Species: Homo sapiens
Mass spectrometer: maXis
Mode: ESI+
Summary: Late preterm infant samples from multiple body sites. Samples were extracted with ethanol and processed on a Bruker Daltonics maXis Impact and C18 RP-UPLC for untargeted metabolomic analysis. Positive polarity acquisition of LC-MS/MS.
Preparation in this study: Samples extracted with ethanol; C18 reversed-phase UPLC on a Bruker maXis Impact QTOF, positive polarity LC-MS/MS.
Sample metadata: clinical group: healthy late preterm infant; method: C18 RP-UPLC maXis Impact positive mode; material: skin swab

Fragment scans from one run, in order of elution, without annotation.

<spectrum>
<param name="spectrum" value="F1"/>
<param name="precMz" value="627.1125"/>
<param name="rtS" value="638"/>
<mz_values>117.090 155.082 174.074 175.135 232.115 233.112 313.201 371.246 389.253 438.291 447.299 448.296 467.314 505.336 542.021 563.378 621.428 623.039 624.039 624.387 625.045 625.389</mz_values>
<intensity_values>125 105 123 133 144 102 115 97 101 152 140 96 121 192 94 202 144 136 999 136 120 105</intensity_values>
</spectrum>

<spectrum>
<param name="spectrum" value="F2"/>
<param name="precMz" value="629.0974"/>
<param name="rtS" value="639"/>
<mz_values>117.090 155.078 174.074 175.074 175.134 186.124 203.095 286.888 331.213 380.248 389.254 409.267 438.286 447.299 467.315 496.335 505.343 525.348 554.376 563.380 621.422 629.098</mz_values>
<intensity_values>16 9 9 8 9 9 15 12 10 9 19 17 13 15 23 11 24 12 10 18 20 999</intensity_values>
</spectrum>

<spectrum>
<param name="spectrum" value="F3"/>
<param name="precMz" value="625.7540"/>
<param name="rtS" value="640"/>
<mz_values>393.976 455.990 475.997 477.993 540.011 541.011 558.020 622.032 623.036 623.381 624.038</mz_values>
<intensity_values>56 50 47 72 127 94 55 851 999 51 192</intensity_values>
</spectrum>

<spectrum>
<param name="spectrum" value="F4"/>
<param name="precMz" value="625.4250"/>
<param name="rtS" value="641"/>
<mz_values>540.011 558.020 622.034 623.036</mz_values>
<intensity_values>111 41 999 244</intensity_values>
</spectrum>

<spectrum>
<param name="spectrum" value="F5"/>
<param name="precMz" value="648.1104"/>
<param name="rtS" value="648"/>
<mz_values>155.081 175.069 261.137 337.109 338.111 351.230 389.256 409.271 445.273 447.291 467.311 467.815 505.338 563.388 621.423 648.112</mz_values>
<intensity_values>20 21 23 323 56 20 30 26 18 35 42 22 21 25 38 999</intensity_values>
</spectrum>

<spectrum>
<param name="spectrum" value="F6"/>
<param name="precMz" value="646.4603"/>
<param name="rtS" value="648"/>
<mz_values>117.092 157.127 174.077 233.184 234.116 337.109 389.250 409.261 429.286 438.287 447.302 467.305 496.337 503.319 621.422</mz_values>
<intensity_values>256 160 176 191 150 999 141 262 154 342 459 171 262 152 256</intensity_values>
</spectrum>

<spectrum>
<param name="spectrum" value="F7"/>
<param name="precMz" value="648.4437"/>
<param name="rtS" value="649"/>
<mz_values>186.123 203.091 232.117 249.067 313.207 337.106 338.112 351.231 380.247 389.257 409.275 438.296 438.790 447.294 467.316 496.326 505.335 554.383 563.379 621.422 622.413 648.445</mz_values>
<intensity_values>16 18 20 16 15 217 39 17 25 28 20 22 17 35 20 16 29 19 33 38 15 999</intensity_values>
</spectrum>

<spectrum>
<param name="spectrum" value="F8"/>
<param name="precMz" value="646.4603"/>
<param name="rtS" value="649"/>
<mz_values>117.090 186.126 203.097 313.200 337.109 380.249 389.250 409.266 409.779 438.291 438.794 447.297 467.309 496.832 503.328 505.343 506.343 525.355 563.381 583.389 621.424 622.428</mz_values>
<intensity_values>323 316 153 220 999 191 181 300 351 248 201 458 245 151 235 355 201 163 225 155 226 160</intensity_values>
</spectrum>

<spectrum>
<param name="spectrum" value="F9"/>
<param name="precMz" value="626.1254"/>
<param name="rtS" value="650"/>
<mz_values>478.995 541.013 622.033 623.038 623.381 624.038</mz_values>
<intensity_values>43 82 88 999 55 209</intensity_values>
</spectrum>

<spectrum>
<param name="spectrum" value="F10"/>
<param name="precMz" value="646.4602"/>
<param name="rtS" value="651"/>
<mz_values>115.076 117.091 155.079 175.133 232.116 261.137 337.107 342.222 380.247 389.257 409.271 409.769 438.292 445.296 447.296 467.814 496.333 505.341 525.357 525.853 563.377 621.427</mz_values>
<intensity_values>183 223 210 197 199 188 999 194 559 335 373 192 302 175 423 201 188 482 275 170 201 215</intensity_values>
</spectrum>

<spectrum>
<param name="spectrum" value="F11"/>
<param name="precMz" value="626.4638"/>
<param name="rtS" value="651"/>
<mz_values>117.090 541.011 623.035 623.381 624.039 624.386</mz_values>
<intensity_values>68 72 999 54 252 43</intensity_values>
</spectrum>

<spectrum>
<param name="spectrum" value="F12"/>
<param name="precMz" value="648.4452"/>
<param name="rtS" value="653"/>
<mz_values>117.093 174.075 175.134 313.202 331.210 337.108 338.114 380.249 380.750 389.253 409.267 438.286 447.294 467.313 496.333 505.338 506.341 525.354 563.386 621.429 622.419 648.446</mz_values>
<intensity_values>11 12 14 15 12 83 13 20 15 34 35 14 29 19 16 34 13 11 16 20 14 999</intensity_values>
</spectrum>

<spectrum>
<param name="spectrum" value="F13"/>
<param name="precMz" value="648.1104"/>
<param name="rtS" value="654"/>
<mz_values>117.092 174.072 175.135 186.132 233.177 313.201 337.108 338.109 380.252 389.255 409.273 438.287 438.791 447.296 467.311 467.811 496.333 496.833 505.338 563.385 621.418 648.111</mz_values>
<intensity_values>16 10 9 9 12 15 70 14 20 20 28 18 17 30 22 17 18 11 30 25 29 999</intensity_values>
</spectrum>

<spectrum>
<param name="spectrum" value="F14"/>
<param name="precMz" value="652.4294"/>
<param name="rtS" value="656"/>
<mz_values>203.090 337.108 338.110 563.382 648.443 648.780 649.038 649.113 649.447 649.783</mz_values>
<intensity_values>40 611 131 47 123 840 43 999 564 139</intensity_values>
</spectrum>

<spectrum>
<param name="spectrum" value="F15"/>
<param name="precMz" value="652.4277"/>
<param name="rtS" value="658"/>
<mz_values>209.035 337.106 338.111 447.297 648.119 648.444 648.777 649.113 649.442 649.783 650.113</mz_values>
<intensity_values>47 684 159 44 45 166 948 999 421 113 66</intensity_values>
</spectrum>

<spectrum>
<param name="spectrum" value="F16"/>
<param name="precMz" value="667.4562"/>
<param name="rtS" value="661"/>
<mz_values>389.254 409.266 438.787 505.345 621.410 667.457</mz_values>
<intensity_values>40 63 43 69 38 999</intensity_values>
</spectrum>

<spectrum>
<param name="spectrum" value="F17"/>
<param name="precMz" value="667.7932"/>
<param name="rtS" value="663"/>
<mz_values>115.076 117.093 157.106 233.120 313.205 351.237 380.253 389.253 409.271 409.773 438.294 447.297 467.315 496.325 505.341 525.356 525.858 563.381 621.416 665.961 666.203 667.794</mz_values>
<intensity_values>14 20 17 15 17 17 16 18 32 14 20 23 34 25 35 21 18 42 15 15 14 999</intensity_values>
</spectrum>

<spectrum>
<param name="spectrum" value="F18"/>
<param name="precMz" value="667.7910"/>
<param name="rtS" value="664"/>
<mz_values>117.092 175.133 313.203 322.205 331.213 389.257 409.270 409.760 438.290 447.292 448.304 467.316 495.324 496.333 505.338 506.349 525.358 563.375 564.383 621.426 665.933 667.792</mz_values>
<intensity_values>16 31 14 16 13 27 31 19 54 56 13 24 15 24 37 15 14 19 27 23 18 999</intensity_values>
</spectrum>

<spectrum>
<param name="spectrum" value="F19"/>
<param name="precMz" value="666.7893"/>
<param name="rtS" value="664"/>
<mz_values>117.092 313.200 331.213 380.255 389.253 409.269 409.770 438.292 438.798 447.299 467.315 467.815 496.333 503.323 505.335 525.347 563.374 583.396 621.424 622.430 663.449 666.784</mz_values>
<intensity_values>115 92 87 164 231 159 104 135 86 195 140 119 125 174 255 114 151 86 164 105 97 999</intensity_values>
</spectrum>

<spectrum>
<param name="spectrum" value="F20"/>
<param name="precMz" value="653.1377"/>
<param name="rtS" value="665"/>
<mz_values>87.043 99.081 108.086 117.090 137.107 157.123 175.135 195.154 224.169 233.176 337.106 338.110 389.257 447.296 505.329 506.342 563.353 563.387 603.410 621.433 649.450 650.120</mz_values>
<intensity_values>46 71 119 95 118 94 123 50 44 54 999 215 51 72 49 51 63 70 49 48 59 42</intensity_values>
</spectrum>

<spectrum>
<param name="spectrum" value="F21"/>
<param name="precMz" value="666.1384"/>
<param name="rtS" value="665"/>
<mz_values>117.089 174.075 175.133 186.125 232.113 273.190 351.230 380.253 389.250 409.269 438.294 447.295 467.313 467.812 496.334 496.842 505.338 525.352 554.373 563.377 621.419 663.474</mz_values>
<intensity_values>503 491 405 295 455 280 316 551 668 764 683 870 644 357 613 276 999 431 580 702 791 510</intensity_values>
</spectrum>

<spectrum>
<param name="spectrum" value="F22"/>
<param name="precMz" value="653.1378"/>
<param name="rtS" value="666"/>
<mz_values>87.046 108.086 115.077 117.090 137.107 157.123 166.128 175.136 233.175 331.212 337.027 337.106 338.107 339.114 389.253 447.291 505.340 621.426</mz_values>
<intensity_values>47 118 58 92 100 113 77 59 56 45 42 999 167 47 72 67 68 43</intensity_values>
</spectrum>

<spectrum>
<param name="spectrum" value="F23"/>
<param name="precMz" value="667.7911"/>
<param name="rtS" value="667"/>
<mz_values>117.090 186.126 232.117 313.203 331.211 380.246 389.255 409.263 438.289 438.793 447.296 467.309 467.814 496.324 496.832 505.338 525.855 554.372 563.381 621.423 622.416 667.792</mz_values>
<intensity_values>22 13 11 12 12 18 30 23 34 12 30 22 14 24 12 35 13 17 23 21 11 999</intensity_values>
</spectrum>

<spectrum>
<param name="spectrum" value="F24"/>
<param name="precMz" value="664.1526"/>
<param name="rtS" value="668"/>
<mz_values>186.127 313.200 342.222 351.228 371.245 380.249 380.749 389.254 409.270 409.771 438.287 438.795 447.295 467.310 467.813 496.336 496.833 505.339 525.358 554.875 563.381 621.425</mz_values>
<intensity_values>353 388 333 525 419 571 425 795 863 491 999 487 935 954 598 595 507 478 343 340 419 632</intensity_values>
</spectrum>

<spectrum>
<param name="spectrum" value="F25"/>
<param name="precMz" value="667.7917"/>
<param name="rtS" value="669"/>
<mz_values>117.091 174.074 175.133 313.203 351.227 380.248 389.248 409.269 429.283 438.291 438.791 447.292 467.313 467.816 496.333 496.832 505.338 506.347 525.351 563.379 621.419 667.791</mz_values>
<intensity_values>17 14 15 13 15 17 22 32 12 37 19 29 23 13 18 12 23 11 18 29 31 999</intensity_values>
</spectrum>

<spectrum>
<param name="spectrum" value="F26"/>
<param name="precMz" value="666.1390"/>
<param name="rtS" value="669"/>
<mz_values>117.091 186.125 331.213 351.227 371.242 380.249 389.255 409.272 409.772 438.292 438.795 447.299 467.312 467.809 496.332 505.337 525.354 525.859 554.375 554.875 563.376 621.426</mz_values>
<intensity_values>455 429 347 502 301 899 874 979 316 999 353 963 906 314 313 822 627 375 333 307 638 719</intensity_values>
</spectrum>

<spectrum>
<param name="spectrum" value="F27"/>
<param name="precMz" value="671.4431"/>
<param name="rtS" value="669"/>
<mz_values>667.453 667.792 668.126 668.459 668.794 669.128</mz_values>
<intensity_values>86 818 999 666 249 78</intensity_values>
</spectrum>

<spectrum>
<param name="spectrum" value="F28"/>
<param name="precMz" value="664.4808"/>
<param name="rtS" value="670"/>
<mz_values>117.091 175.133 186.121 313.200 331.210 351.226 380.247 389.256 409.270 409.769 438.292 438.790 447.297 448.303 467.311 467.818 496.329 496.831 505.339 525.349 563.378 621.423</mz_values>
<intensity_values>313 328 377 310 315 348 836 783 685 318 907 410 848 280 686 405 586 274 999 483 627 707</intensity_values>
</spectrum>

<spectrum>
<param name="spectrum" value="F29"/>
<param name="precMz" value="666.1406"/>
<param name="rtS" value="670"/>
<mz_values>117.091 175.134 273.191 313.200 351.231 371.241 380.253 389.250 400.263 409.268 409.773 438.293 438.794 447.295 467.313 467.805 496.334 505.333 554.376 563.380 621.419 622.427</mz_values>
<intensity_values>384 343 234 228 534 311 549 814 222 759 242 877 308 999 532 457 439 655 345 412 817 231</intensity_values>
</spectrum>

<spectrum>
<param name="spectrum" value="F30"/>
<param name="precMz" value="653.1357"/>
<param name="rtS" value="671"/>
<mz_values>87.044 99.081 108.086 115.077 117.091 137.106 157.123 166.129 175.135 186.128 195.149 233.177 337.108 338.110 371.246 389.250 447.299 505.336 506.337 563.378 621.425 622.430</mz_values>
<intensity_values>78 68 308 56 305 122 138 85 200 52 52 126 999 245 85 133 228 139 61 128 80 71</intensity_values>
</spectrum>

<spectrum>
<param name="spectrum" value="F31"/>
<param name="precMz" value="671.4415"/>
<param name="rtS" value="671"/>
<mz_values>667.457 667.793 668.126 668.459 668.794 669.134</mz_values>
<intensity_values>95 946 999 621 178 69</intensity_values>
</spectrum>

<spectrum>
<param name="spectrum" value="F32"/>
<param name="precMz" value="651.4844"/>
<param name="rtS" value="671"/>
<mz_values>87.043 99.080 108.086 115.075 117.092 137.107 157.121 166.127 175.136 195.148 337.107 338.110 389.253 447.299 487.328 505.341 563.380 621.432 648.106 648.440 648.776 649.110</mz_values>
<intensity_values>83 136 224 121 178 180 117 94 222 83 999 257 119 126 65 164 95 115 188 240 91 83</intensity_values>
</spectrum>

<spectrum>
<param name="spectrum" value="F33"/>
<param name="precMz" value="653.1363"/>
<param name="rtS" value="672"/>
<mz_values>87.045 99.084 108.087 115.076 117.091 118.094 137.107 157.125 166.129 175.134 186.128 233.177 337.107 338.111 389.248 429.287 447.297 505.341 506.342 563.377 564.378 621.422</mz_values>
<intensity_values>41 64 286 74 185 40 130 101 76 177 48 116 999 215 136 53 128 53 43 82 43 115</intensity_values>
</spectrum>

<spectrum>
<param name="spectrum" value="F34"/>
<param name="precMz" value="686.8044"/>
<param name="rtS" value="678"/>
<mz_values>337.112 389.257 409.261 438.296 447.299 563.381 621.412 679.457 686.807</mz_values>
<intensity_values>102 51 31 45 68 49 48 38 999</intensity_values>
</spectrum>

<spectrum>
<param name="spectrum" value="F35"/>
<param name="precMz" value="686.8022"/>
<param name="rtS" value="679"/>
<mz_values>117.088 157.112 186.127 337.109 338.111 380.248 387.239 389.254 409.265 409.773 438.295 447.298 467.313 496.331 496.842 505.339 525.358 563.380 621.418 679.465 680.483 686.803</mz_values>
<intensity_values>20 21 25 39 19 23 19 29 24 24 46 58 51 32 20 24 19 27 31 44 19 999</intensity_values>
</spectrum>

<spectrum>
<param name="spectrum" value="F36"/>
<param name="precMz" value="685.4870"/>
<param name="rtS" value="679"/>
<mz_values>81.031 117.093 337.107 389.255 409.769 438.291 438.794 447.287 467.308 496.337 505.337 525.346 563.387 583.409 583.898 619.417 621.420 622.420 679.472</mz_values>
<intensity_values>391 318 733 673 407 999 592 387 878 947 491 383 306 326 318 407 459 338 576</intensity_values>
</spectrum>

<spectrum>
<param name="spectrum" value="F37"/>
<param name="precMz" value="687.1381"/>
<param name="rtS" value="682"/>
<mz_values>117.092 351.229 380.249 380.750 389.253 409.269 409.777 438.290 438.789 447.295 448.300 467.311 496.337 496.832 503.323 505.337 525.353 554.874 563.386 621.425 679.456 687.139</mz_values>
<intensity_values>15 14 38 20 24 38 18 33 18 35 14 37 20 28 17 33 13 14 20 26 30 999</intensity_values>
</spectrum>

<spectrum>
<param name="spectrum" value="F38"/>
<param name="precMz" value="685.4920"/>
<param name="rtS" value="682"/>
<mz_values>175.133 247.832 313.204 351.228 380.248 380.753 389.246 409.270 409.771 438.294 438.796 447.298 467.312 467.815 496.333 496.841 505.339 525.358 563.375 612.418 621.421 679.466</mz_values>
<intensity_values>320 337 365 446 743 498 667 745 446 669 615 975 491 612 605 380 650 430 522 401 999 890</intensity_values>
</spectrum>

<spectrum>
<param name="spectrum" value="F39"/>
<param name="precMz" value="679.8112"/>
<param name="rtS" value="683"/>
<mz_values>117.092 186.124 337.108 338.109 365.139 366.141 380.247 389.257 409.270 409.771 438.292 438.792 447.291 467.310 505.340 554.378 563.378 621.421 676.789 677.125 677.403 677.459</mz_values>
<intensity_values>124 101 618 148 999 242 157 120 153 108 195 141 263 186 100 109 148 129 105 208 125 213</intensity_values>
</spectrum>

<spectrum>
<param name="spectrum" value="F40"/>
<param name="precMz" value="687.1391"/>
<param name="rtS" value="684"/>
<mz_values>157.103 186.130 337.110 380.249 380.749 389.254 409.271 409.772 438.289 438.791 447.298 467.309 467.809 496.335 496.831 505.337 525.355 554.375 563.375 621.420 679.459 687.139</mz_values>
<intensity_values>19 14 17 32 17 28 35 15 39 21 28 23 15 26 17 38 24 14 34 36 26 999</intensity_values>
</spectrum>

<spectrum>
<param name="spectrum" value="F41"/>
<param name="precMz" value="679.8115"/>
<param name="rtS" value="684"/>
<mz_values>117.090 337.107 338.109 351.224 365.139 366.141 371.243 380.250 409.266 409.767 438.292 438.791 447.294 467.313 467.814 496.335 505.338 525.357 563.381 676.797 677.123 677.437</mz_values>
<intensity_values>156 411 130 105 999 215 120 226 205 110 285 196 176 177 141 195 152 135 124 132 133 101</intensity_values>
</spectrum>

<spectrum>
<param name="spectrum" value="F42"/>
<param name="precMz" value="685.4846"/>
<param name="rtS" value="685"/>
<mz_values>117.090 175.134 233.174 313.200 351.230 371.246 380.247 380.753 389.255 409.270 409.773 438.291 438.792 447.294 467.309 496.334 505.336 525.354 563.382 621.416 679.465 680.469</mz_values>
<intensity_values>359 397 369 390 331 400 629 389 639 822 459 912 516 870 602 467 536 437 856 609 999 420</intensity_values>
</spectrum>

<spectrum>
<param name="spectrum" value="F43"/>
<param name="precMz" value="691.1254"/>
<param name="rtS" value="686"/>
<mz_values>687.138 687.475 687.807 688.140 688.471</mz_values>
<intensity_values>94 999 760 384 114</intensity_values>
</spectrum>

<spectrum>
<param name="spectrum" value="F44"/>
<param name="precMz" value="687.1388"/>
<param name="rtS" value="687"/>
<mz_values>117.091 186.125 233.176 351.227 380.249 389.252 409.272 409.773 438.291 438.793 447.295 467.310 467.813 496.331 496.835 505.338 525.354 563.381 621.422 679.468 680.468 687.138</mz_values>
<intensity_values>15 17 12 20 29 22 31 17 37 17 45 35 20 21 12 29 24 24 29 26 11 999</intensity_values>
</spectrum>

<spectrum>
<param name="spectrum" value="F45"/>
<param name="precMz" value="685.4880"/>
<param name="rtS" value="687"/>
<mz_values>117.092 175.135 313.202 351.227 380.248 389.254 409.267 438.293 438.791 447.293 467.314 467.812 496.333 496.836 505.339 525.349 525.857 554.377 563.375 621.424 679.467 680.464</mz_values>
<intensity_values>499 425 317 518 561 862 865 999 672 823 872 322 660 318 759 414 408 319 556 765 914 317</intensity_values>
</spectrum>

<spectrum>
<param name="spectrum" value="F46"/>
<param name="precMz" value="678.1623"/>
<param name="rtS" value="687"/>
<mz_values>175.136 186.124 233.177 313.199 337.108 365.139 366.142 371.240 380.248 389.258 409.270 409.772 438.289 447.294 467.310 467.818 496.333 496.838 525.356 554.371 563.382 621.427</mz_values>
<intensity_values>157 131 116 180 615 999 188 124 345 242 322 119 274 271 330 134 205 188 177 137 124 130</intensity_values>
</spectrum>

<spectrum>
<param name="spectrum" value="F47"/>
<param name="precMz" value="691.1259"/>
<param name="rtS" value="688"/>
<mz_values>687.135 687.472 687.808 688.143 688.472 688.807</mz_values>
<intensity_values>153 999 760 310 101 45</intensity_values>
</spectrum>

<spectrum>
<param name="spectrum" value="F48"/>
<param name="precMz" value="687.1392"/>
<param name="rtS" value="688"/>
<mz_values>117.092 175.132 313.202 371.245 380.248 380.749 389.255 409.271 438.291 438.791 447.297 467.314 467.813 496.336 505.342 525.352 525.858 563.380 621.417 679.464 680.465 687.139</mz_values>
<intensity_values>22 13 13 14 26 13 29 26 40 17 39 36 22 21 30 26 19 24 26 30 16 999</intensity_values>
</spectrum>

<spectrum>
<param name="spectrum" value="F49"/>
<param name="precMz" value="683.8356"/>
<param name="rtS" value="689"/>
<mz_values>117.091 186.125 342.221 351.230 366.142 380.251 389.255 409.269 409.771 438.290 438.791 447.297 467.311 467.816 496.332 496.834 505.339 525.352 563.382 583.394 621.426 679.466</mz_values>
<intensity_values>382 415 329 303 439 494 580 897 498 999 388 652 661 419 670 467 471 368 350 317 551 528</intensity_values>
</spectrum>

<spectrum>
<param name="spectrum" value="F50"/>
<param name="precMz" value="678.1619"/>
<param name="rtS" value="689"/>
<mz_values>175.135 186.126 313.202 337.109 338.109 365.139 366.142 371.244 380.250 389.252 409.269 438.289 438.790 447.297 467.313 467.814 496.336 496.834 505.339 525.352 525.858 621.419</mz_values>
<intensity_values>106 99 101 474 106 999 192 106 185 189 329 344 128 213 212 172 188 127 223 128 125 116</intensity_values>
</spectrum>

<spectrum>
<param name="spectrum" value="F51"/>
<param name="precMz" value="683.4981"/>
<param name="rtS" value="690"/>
<mz_values>117.090 351.229 366.139 380.247 389.252 409.269 409.769 438.292 438.794 447.297 467.313 467.812 496.330 496.832 505.337 525.355 554.372 563.380 621.419 622.427 679.463 680.470</mz_values>
<intensity_values>464 286 311 587 690 999 286 569 554 729 574 482 609 284 499 420 356 498 375 255 576 382</intensity_values>
</spectrum>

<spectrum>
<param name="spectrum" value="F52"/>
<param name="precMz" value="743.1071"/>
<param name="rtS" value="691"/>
<mz_values>686.803 687.139 687.476 687.812 688.141 688.483</mz_values>
<intensity_values>760 999 648 181 113 47</intensity_values>
</spectrum>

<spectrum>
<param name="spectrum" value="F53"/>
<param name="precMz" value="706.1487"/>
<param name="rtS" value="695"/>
<mz_values>233.182 351.229 365.063 365.139 366.141 380.253 408.246 409.270 438.295 447.307 467.305 496.338 525.360 563.387 679.465 687.129 706.149</mz_values>
<intensity_values>39 57 40 657 143 65 34 34 36 52 41 34 34 54 45 35 999</intensity_values>
</spectrum>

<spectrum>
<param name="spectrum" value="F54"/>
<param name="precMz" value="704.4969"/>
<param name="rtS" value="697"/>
<mz_values>115.073 157.126 190.901 232.118 313.202 365.139 366.142 380.247 389.253 408.270 409.265 409.772 438.291 445.277 447.294 467.314 467.809 505.342 563.385 583.402 621.403 679.467</mz_values>
<intensity_values>91 140 87 100 84 999 158 222 156 142 196 90 175 95 166 101 82 113 108 103 102 145</intensity_values>
</spectrum>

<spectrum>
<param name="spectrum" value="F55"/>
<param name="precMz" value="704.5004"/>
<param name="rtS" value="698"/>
<mz_values>115.075 186.114 273.189 365.138 366.145 380.246 400.267 409.269 438.280 438.789 447.298 467.315 496.331 505.336 525.355 554.369 554.876 563.378 621.428 679.463 680.471 686.809</mz_values>
<intensity_values>107 126 121 999 138 252 129 126 123 98 250 236 183 153 156 114 145 111 151 247 110 109</intensity_values>
</spectrum>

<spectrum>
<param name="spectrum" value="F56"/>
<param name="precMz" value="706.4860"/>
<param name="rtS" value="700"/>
<mz_values>117.093 351.233 365.139 366.142 371.242 380.249 389.256 409.269 438.291 438.795 447.294 467.312 496.337 505.335 506.344 525.348 525.853 554.371 563.380 621.418 679.460 706.487</mz_values>
<intensity_values>19 22 205 31 21 29 24 48 31 26 44 27 34 35 18 22 23 23 30 19 36 999</intensity_values>
</spectrum>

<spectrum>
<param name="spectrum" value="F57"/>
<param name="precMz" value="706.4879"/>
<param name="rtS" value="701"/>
<mz_values>117.091 175.132 351.227 365.138 366.138 389.250 409.270 409.773 438.291 447.294 467.314 467.812 496.331 496.835 505.337 525.357 554.372 563.376 583.396 621.424 679.461 706.486</mz_values>
<intensity_values>15 19 17 113 24 31 56 17 41 38 43 26 34 20 29 23 14 26 16 32 32 999</intensity_values>
</spectrum>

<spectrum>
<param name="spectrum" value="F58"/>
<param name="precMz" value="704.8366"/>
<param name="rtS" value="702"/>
<mz_values>117.093 157.106 175.132 233.177 313.197 365.139 366.142 380.247 389.257 409.266 438.292 438.791 447.294 467.310 467.814 496.332 496.837 505.337 525.351 563.377 621.423 679.464</mz_values>
<intensity_values>188 142 171 173 137 999 190 364 150 336 434 230 289 405 249 192 162 258 302 171 193 208</intensity_values>
</spectrum>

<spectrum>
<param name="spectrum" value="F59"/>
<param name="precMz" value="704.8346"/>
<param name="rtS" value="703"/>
<mz_values>351.230 365.139 366.143 371.242 380.252 389.254 409.270 438.291 438.793 447.299 467.309 467.814 496.330 496.836 505.336 525.355 525.855 554.374 563.383 583.898 621.419 679.459</mz_values>
<intensity_values>173 999 193 187 329 314 342 383 163 284 500 252 362 164 438 356 161 276 237 180 268 368</intensity_values>
</spectrum>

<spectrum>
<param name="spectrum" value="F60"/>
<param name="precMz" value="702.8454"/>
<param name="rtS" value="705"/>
<mz_values>117.092 186.125 351.224 365.137 380.249 389.252 409.268 409.772 438.291 438.790 447.296 467.312 467.809 496.329 496.834 505.337 525.353 525.854 554.370 563.376 621.420 679.462</mz_values>
<intensity_values>421 394 356 549 420 449 589 397 999 413 556 615 327 495 537 483 563 389 265 409 473 544</intensity_values>
</spectrum>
